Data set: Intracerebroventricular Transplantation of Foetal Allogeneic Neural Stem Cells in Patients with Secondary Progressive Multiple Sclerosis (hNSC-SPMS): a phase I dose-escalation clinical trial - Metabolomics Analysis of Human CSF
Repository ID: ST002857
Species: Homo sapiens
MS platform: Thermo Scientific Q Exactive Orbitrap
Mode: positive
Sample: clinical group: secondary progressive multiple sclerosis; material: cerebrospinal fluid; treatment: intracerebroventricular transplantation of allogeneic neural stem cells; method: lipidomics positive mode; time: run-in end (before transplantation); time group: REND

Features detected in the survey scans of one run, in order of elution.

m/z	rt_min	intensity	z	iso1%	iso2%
242.1238	3.11	2.6e4	-	-	-
258.1017	3.11	2.0e4	-	-	-
347.1215	3.14	8.0e4	-	-	-
237.1375	3.14	7.6e4	-	-	-
317.0223	3.14	2.6e4	-	-	-
610.1843	3.14	2.2e4	-	-	-
305.0750	3.14	2.1e4	-	-	-
614.5725	3.14	2.1e4	-	-	-
175.9854	3.14	2.1e4	-	-	-
156.0333	3.14	1.9e4	-	-	-
172.0970	3.14	1.5e4	-	-	-
241.1228	3.16	4.4e4	-	-	-
258.1380	3.16	3.3e4	-	-	-
377.0797	3.16	3.1e4	-	-	-
319.0918	3.16	2.7e4	-	-	-
227.0563	3.16	2.1e4	-	-	-
721.5069	3.18	2.6e5	1	54	15
750.5585	3.18	1.2e5	1	56	-
680.4803	3.18	7.9e4	-	-	-
266.1449	3.18	2.9e4	-	-	-
219.1443	3.18	2.6e4	-	-	-
186.0858	3.18	2.2e4	-	-	-
361.0417	3.18	2.2e4	-	-	-
764.5739	3.20	5.2e4	-	-	-
200.0344	3.20	2.5e4	-	-	-
303.0525	3.20	2.2e4	-	-	-
512.5041	3.22	6.5e4	-	-	-
218.0324	3.22	6.2e4	-	-	-
223.1212	3.22	3.6e4	-	-	-
277.0083	3.22	1.7e4	-	-	-
279.1481	3.25	2.1e5	1	12	-
550.6287	3.25	1.3e5	1	36	-
219.0302	3.25	1.2e5	-	-	-
235.1219	3.25	6.6e4	-	-	-
183.0617	3.25	5.9e4	-	-	-
195.0542	3.25	3.1e4	-	-	-
221.0987	3.25	2.9e4	-	-	-
201.1085	3.25	2.8e4	-	-	-
337.0578	3.25	2.5e4	-	-	-
163.0636	3.25	2.2e4	-	-	-
399.3468	3.25	1.8e4	-	-	-
199.0013	3.27	1.4e5	-	-	-
203.0879	3.27	1.4e5	-	-	-
139.9880	3.27	6.4e4	-	-	-
475.1642	3.27	4.1e4	-	-	-
279.1118	3.27	3.9e4	-	-	-
203.0341	3.27	3.0e4	-	-	-
363.0989	3.27	2.5e4	-	-	-
346.1011	3.27	2.3e4	-	-	-
266.1714	3.27	2.2e4	-	-	-
457.1535	3.27	2.0e4	-	-	-
220.0700	3.27	1.8e4	-	-	-
260.0568	3.27	1.8e4	-	-	-
263.1453	3.29	9.6e4	-	-	-
263.0917	3.29	4.1e4	-	-	-
217.1113	3.29	3.8e4	-	-	-
219.1270	3.29	3.6e4	-	-	-
244.0607	3.29	3.4e4	-	-	-
321.0802	3.29	3.2e4	-	-	-
228.2323	3.29	2.5e4	-	-	-
361.0776	3.29	2.3e4	-	-	-
180.0453	3.29	2.1e4	-	-	-
540.5353	3.31	8.5e4	-	-	-
237.1011	3.31	5.9e4	-	-	-
279.1844	3.31	4.0e4	-	-	-
345.0996	3.33	5.9e4	-	-	-
239.1260	3.33	4.8e4	-	-	-
159.0190	3.33	4.0e4	-	-	-
218.0702	3.35	1.3e5	-	-	-
579.5348	3.35	7.2e4	-	-	-
614.5721	3.35	5.8e4	-	-	-
265.1435	3.35	2.4e4	-	-	-
221.0447	3.35	1.9e4	-	-	-
156.0332	3.35	1.8e4	-	-	-
568.5665	3.38	5.5e4	-	-	-
277.1688	3.38	4.0e4	-	-	-
205.0858	3.38	3.8e4	-	-	-
239.1009	3.38	3.4e4	-	-	-
381.2976	3.38	2.1e4	-	-	-
179.0478	3.38	2.1e4	-	-	-
230.1752	3.38	1.6e4	-	-	-
656.5825	3.40	4.9e4	-	-	-
363.1566	3.40	4.4e4	-	-	-
601.4869	3.40	3.9e4	1	54	-
501.2333	3.40	2.8e4	-	-	-
238.0695	3.40	2.1e4	-	-	-
161.0144	3.40	1.7e4	-	-	-
238.0611	3.40	1.7e4	-	-	-
607.5658	3.42	6.0e4	-	-	-
642.6032	3.42	5.8e4	-	-	-
341.3052	3.42	3.8e4	-	-	-
738.5914	3.42	3.5e4	-	-	-
297.2425	3.42	1.8e4	-	-	-
431.0682	3.42	1.8e4	-	-	-
647.4586	3.44	1.1e5	1	38	-
219.0655	3.44	4.7e4	-	-	-
199.0392	3.44	4.5e4	-	-	-
239.0757	3.44	3.5e4	-	-	-
764.5735	3.44	2.6e4	-	-	-
217.0418	3.44	2.5e4	-	-	-
266.1198	3.44	2.1e4	-	-	-
194.0257	3.44	1.8e4	-	-	-
1054.2975	3.46	4.1e4	1	86	-
255.1032	3.46	2.9e4	-	-	-
279.1231	3.46	2.8e4	-	-	-
176.0232	3.46	2.4e4	-	-	-
221.1346	3.46	1.9e4	-	-	-
464.3734	3.46	1.7e4	-	-	-
168.1132	3.46	1.5e4	-	-	-
1129.3163	3.48	4.8e4	1	98	-
1128.3161	3.48	3.5e4	-	-	-
203.0626	3.48	2.7e4	-	-	-
1204.3344	3.51	5.1e4	-	-	-
1203.3362	3.51	4.2e4	-	-	-
1202.3344	3.51	3.4e4	-	-	-
259.0966	3.51	2.5e4	-	-	-
665.5693	3.51	2.1e4	-	-	-
660.6140	3.53	1.3e5	1	51	15
685.6352	3.53	3.5e4	-	-	-
156.0422	3.53	2.2e4	-	-	-
457.1365	3.53	2.2e4	-	-	-
183.1129	3.53	1.8e4	-	-	-
674.6296	3.55	4.7e4	-	-	-
480.9264	3.55	2.6e4	-	-	-
417.1286	3.55	1.8e4	-	-	-
490.2284	3.57	3.3e4	-	-	-
694.9875	3.57	2.6e4	-	-	-
160.1332	3.57	1.7e4	-	-	-
776.9910	3.57	1.6e4	-	-	-
423.2141	3.59	9.3e4	1	29	-
300.9464	3.59	8.2e4	-	-	-
727.6815	3.59	7.1e4	1	64	-
433.0047	3.59	6.1e4	-	-	-
612.9846	3.59	3.5e4	-	-	-
628.9585	3.59	3.1e4	-	-	-
382.9494	3.59	2.6e4	-	-	-
394.3461	3.59	1.9e4	-	-	-
447.0996	3.59	1.7e4	-	-	-
441.2248	3.61	2.0e5	-	-	-
381.1672	3.61	1.8e5	1	27	-
530.9818	3.61	7.8e4	-	-	-
804.7105	3.61	6.1e4	1	77	-
546.9557	3.61	5.8e4	-	-	-
515.0079	3.61	5.7e4	-	-	-
768.7073	3.61	5.7e4	-	-	-
562.9295	3.61	3.6e4	-	-	-
699.6500	3.61	3.1e4	-	-	-
675.6326	3.61	2.9e4	-	-	-
493.1007	3.61	2.1e4	-	-	-
657.6041	3.61	1.9e4	-	-	-
340.3577	3.61	1.6e4	-	-	-
504.2077	3.61	1.6e4	-	-	-
769.6739	3.64	1.3e5	1	67	24
489.2249	3.64	1.1e5	-	-	-
782.7231	3.64	5.5e4	-	-	-
471.2144	3.64	4.0e4	-	-	-
820.7384	3.64	3.2e4	-	-	-
597.0107	3.64	2.9e4	-	-	-
710.9615	3.64	2.5e4	-	-	-
679.0134	3.64	2.0e4	-	-	-
796.7385	3.66	8.9e4	1	50	-
822.7539	3.66	3.8e4	1	68	-
531.2722	3.66	2.5e4	-	-	-
824.7697	3.68	9.6e4	1	62	-
810.7541	3.68	7.1e4	1	44	-
559.4938	3.68	3.1e4	-	-	-
453.2248	3.68	2.7e4	-	-	-
483.2719	3.70	7.4e4	-	-	-
902.8161	3.70	4.5e4	-	-	-
850.7846	3.70	3.7e4	-	-	-
876.8004	3.70	3.4e4	-	-	-
838.7852	3.70	3.4e4	-	-	-
244.1907	3.70	2.2e4	-	-	-
968.7694	3.72	5.1e4	1	71	-
442.2283	3.72	5.0e4	-	-	-
852.8010	3.72	4.4e4	-	-	-
311.3137	3.72	1.9e4	-	-	-
523.1881	3.72	1.7e4	-	-	-
284.9724	3.74	1.8e5	-	-	-
202.9694	3.74	6.3e4	-	-	-
464.9526	3.74	5.7e4	-	-	-
173.0962	3.74	4.8e4	-	-	-
312.3261	3.74	3.2e4	-	-	-
316.9204	3.74	2.6e4	-	-	-
351.0014	3.74	2.4e4	-	-	-
198.1853	3.74	2.1e4	-	-	-
575.1052	3.74	2.1e4	-	-	-
260.9280	3.74	1.6e4	-	-	-
433.3315	3.74	1.5e4	-	-	-
300.1674	3.74	1.4e4	-	-	-
523.0964	3.74	1.2e4	-	-	-
448.9786	3.77	8.2e4	-	-	-
184.1890	3.77	7.9e4	-	-	-
972.8987	3.77	6.9e4	1	76	45
218.9434	3.77	3.6e4	-	-	-
366.9756	3.77	3.6e4	-	-	-
136.9402	3.77	3.4e4	-	-	-
880.8324	3.77	2.4e4	-	-	-
734.3893	3.77	2.1e4	-	-	-
457.1988	3.77	1.8e4	-	-	-
372.3191	3.77	1.6e4	-	-	-
432.2371	3.77	1.4e4	-	-	-
594.1586	3.77	1.4e4	-	-	-
937.8608	3.79	9.4e4	1	84	39
344.3524	3.79	2.1e4	-	-	-
329.1745	3.79	1.4e4	-	-	-
720.4099	3.81	3.8e4	-	-	-
227.0832	3.81	2.8e4	-	-	-
1116.9965	3.81	2.3e4	1	94	-
454.2361	3.81	1.9e4	-	-	-
437.2728	3.83	2.6e5	-	-	-
574.3164	3.83	6.1e4	-	-	-
226.1801	3.83	4.9e4	-	-	-
794.4464	3.83	1.8e4	-	-	-
421.2496	3.83	1.7e4	-	-	-
168.0373	3.83	1.5e4	-	-	-
218.1751	3.83	1.4e4	-	-	-
208.1333	3.83	1.4e4	-	-	-
374.2324	3.83	1.2e4	-	-	-
414.1852	3.85	2.0e4	-	-	-
401.1959	3.85	1.7e4	-	-	-
316.3211	3.88	4.7e4	-	-	-
322.3185	3.88	1.4e4	-	-	-
286.3015	3.90	1.6e4	-	-	-
439.1884	3.90	1.5e4	-	-	-
202.1801	3.92	2.5e4	-	-	-
142.1227	3.92	2.2e4	-	-	-
144.1383	3.92	1.6e4	-	-	-
413.1920	3.92	1.6e4	-	-	-
526.2816	3.94	2.7e4	-	-	-
432.2368	3.94	1.4e4	-	-	-
1285.1847	3.96	1.3e4	-	-	-
135.0837	3.96	1.2e4	-	-	-
752.4005	3.96	1.2e4	-	-	-
279.2319	3.98	1.4e4	-	-	-
240.2323	3.98	1.2e4	-	-	-
163.0754	3.98	1.2e4	-	-	-
480.3228	4.01	3.2e4	-	-	-
467.2433	4.01	2.5e4	-	-	-
519.2359	4.01	1.5e4	-	-	-
155.1178	4.01	1.2e4	-	-	-
302.1962	4.01	1.0e4	-	-	-
136.7349	4.01	1.0e4	-	-	-
257.2667	4.03	2.1e5	-	-	-
448.2693	4.03	1.0e5	-	-	-
768.4110	4.03	1.5e4	-	-	-
186.1125	4.03	1.1e4	-	-	-
394.1796	4.05	4.8e4	1	25	-
170.1733	4.05	3.0e4	-	-	-
470.0902	4.05	1.3e4	-	-	-
478.2806	4.07	6.1e4	-	-	-
660.3528	4.07	5.9e4	1	44	-
412.1884	4.07	5.5e4	-	-	-
174.1490	4.07	1.6e4	-	-	-
401.1595	4.09	1.1e4	-	-	-
341.1748	4.11	8.0e4	-	-	-
538.3164	4.11	3.0e4	-	-	-
379.1303	4.11	2.0e4	-	-	-
721.4136	4.11	1.9e4	-	-	-
297.2901	4.14	1.6e4	-	-	-
300.0791	4.14	1.5e4	-	-	-
256.0460	4.14	1.3e4	-	-	-
288.0660	4.14	1.2e4	-	-	-
485.2728	4.16	2.7e5	-	-	-
161.0960	4.16	3.2e4	-	-	-
198.1489	4.16	1.5e4	-	-	-
343.2954	4.16	1.5e4	-	-	-
227.2061	4.16	1.4e4	-	-	-
130.1592	4.18	1.4e5	-	-	-
431.2429	4.18	1.2e5	1	21	-
310.3104	4.18	8.8e4	-	-	-
396.2286	4.18	8.8e4	-	-	-
205.0038	4.18	4.5e4	-	-	-
490.3163	4.18	3.6e4	-	-	-
239.2249	4.18	2.3e4	-	-	-
351.0015	4.18	2.0e4	-	-	-
258.2702	4.18	1.9e4	-	-	-
245.1858	4.18	1.7e4	-	-	-
261.1295	4.18	1.7e4	-	-	-
526.3165	4.20	2.1e5	1	36	-
285.2981	4.20	1.5e5	-	-	-
378.1994	4.20	8.4e4	1	16	-
160.0455	4.20	3.3e4	-	-	-
201.0720	4.20	2.9e4	-	-	-
540.4470	4.20	1.5e4	-	-	-
449.2732	4.22	3.4e4	-	-	-
420.2646	4.24	2.5e4	-	-	-
288.2533	4.24	2.2e4	-	-	-
519.2358	4.24	1.6e4	-	-	-
475.0920	4.24	1.3e4	-	-	-
274.2740	4.27	6.8e4	-	-	-
525.1887	4.27	4.5e4	-	-	-
204.1166	4.27	2.2e4	-	-	-
679.3671	4.27	1.5e4	-	-	-
251.1641	4.29	2.8e5	-	-	-
243.1189	4.29	4.8e4	-	-	-
575.3198	4.29	2.7e4	-	-	-
248.0348	4.29	2.5e4	-	-	-
346.1009	4.29	2.2e4	-	-	-
464.3731	4.29	1.9e4	-	-	-
344.1040	4.29	1.8e4	-	-	-
202.0675	4.29	1.7e4	-	-	-
359.1855	4.29	1.7e4	-	-	-
189.0910	4.29	1.5e4	-	-	-
237.0642	4.29	1.5e4	-	-	-
450.2488	4.31	2.7e4	-	-	-
387.1802	4.31	2.2e4	-	-	-
264.1475	4.33	4.5e4	-	-	-
336.3261	4.33	3.1e4	-	-	-
205.0671	4.33	1.6e4	-	-	-
232.0719	4.33	1.5e4	-	-	-
181.1700	4.33	1.4e4	-	-	-
290.2689	4.35	4.0e4	-	-	-
479.1855	4.37	3.2e4	-	-	-
302.3053	4.37	1.9e4	-	-	-
517.2111	4.37	1.5e4	-	-	-
362.1043	4.37	1.5e4	-	-	-
219.0540	4.37	1.5e4	-	-	-
192.1098	4.40	6.2e4	-	-	-
436.1447	4.40	5.9e4	-	-	-
220.1030	4.40	5.8e4	-	-	-
419.2069	4.40	2.0e4	-	-	-
284.1857	4.40	1.9e4	-	-	-
503.1075	4.40	1.8e4	-	-	-
198.0801	4.40	1.6e4	-	-	-
216.9814	4.40	1.4e4	-	-	-
262.1499	4.42	2.3e5	-	-	-
210.1205	4.42	2.1e5	-	-	-
462.1608	4.42	4.6e4	-	-	-
238.1054	4.42	4.0e4	-	-	-
170.1540	4.42	3.9e4	-	-	-
441.1756	4.42	3.5e4	-	-	-
472.1314	4.42	3.1e4	-	-	-
419.1282	4.42	1.9e4	-	-	-
176.0150	4.42	1.7e4	-	-	-
279.2320	4.42	1.6e4	-	-	-
437.1385	4.44	7.8e4	1	35	-
470.1347	4.44	4.0e4	-	-	-
230.2479	4.44	3.6e4	-	-	-
401.2321	4.44	3.0e4	-	-	-
397.1418	4.44	2.8e4	-	-	-
261.1485	4.44	2.5e4	-	-	-
512.4159	4.44	2.2e4	-	-	-
613.1639	4.44	1.9e4	-	-	-
710.9614	4.44	1.8e4	-	-	-
235.2380	4.44	1.8e4	-	-	-
218.0100	4.44	1.6e4	-	-	-
299.1641	4.46	6.4e4	-	-	-
478.1917	4.46	2.8e4	-	-	-
415.1519	4.46	2.3e4	-	-	-
556.4419	4.46	1.8e4	-	-	-
399.1654	4.46	1.7e4	-	-	-
169.1700	4.48	2.6e5	-	-	-
461.2897	4.48	1.3e5	-	-	-
271.0506	4.48	6.0e4	-	-	-
417.1317	4.48	3.5e4	-	-	-
702.3994	4.48	3.2e4	-	-	-
316.9204	4.48	2.2e4	-	-	-
221.0983	4.48	2.0e4	-	-	-
430.2437	4.48	1.7e4	-	-	-
241.1732	4.48	1.7e4	-	-	-
763.1799	4.48	1.6e4	-	-	-
135.0837	4.48	1.4e4	-	-	-
436.2335	4.50	1.5e5	1	26	-
413.2322	4.50	3.5e4	-	-	-
504.2079	4.50	2.3e4	-	-	-
231.0684	4.50	1.9e4	-	-	-
496.4208	4.50	1.9e4	-	-	-
528.3228	4.50	1.7e4	-	-	-
794.4466	4.50	1.6e4	-	-	-
597.0107	4.53	2.1e4	-	-	-
457.1992	4.53	1.7e4	-	-	-
546.4000	4.53	1.5e4	-	-	-
477.1889	4.55	7.6e4	-	-	-
642.3424	4.55	6.6e4	-	-	-
225.1962	4.55	5.6e4	-	-	-
486.2758	4.55	5.1e4	-	-	-
193.0065	4.55	3.9e4	-	-	-
184.1697	4.55	3.8e4	-	-	-
212.0373	4.55	3.3e4	-	-	-
424.3634	4.55	2.1e4	-	-	-
220.1696	4.55	1.7e4	-	-	-
432.2373	4.55	1.6e4	-	-	-
399.3466	4.55	1.4e4	-	-	-
181.1700	4.55	1.4e4	-	-	-
419.2620	4.57	1.8e5	-	-	-
438.2757	4.57	4.9e4	-	-	-
502.2355	4.57	2.8e4	-	-	-
527.1856	4.57	1.9e4	-	-	-
762.4570	4.57	1.7e4	-	-	-
479.2844	4.57	1.7e4	-	-	-
227.2062	4.57	1.6e4	-	-	-
462.2936	4.59	3.6e4	-	-	-
526.1909	4.59	1.6e4	-	-	-
359.1856	4.59	1.6e4	-	-	-
434.1125	4.59	1.5e4	-	-	-
493.4082	4.59	1.4e4	-	-	-
154.1228	4.59	1.3e4	-	-	-
203.0931	4.61	3.4e4	-	-	-
342.1781	4.61	2.2e4	-	-	-
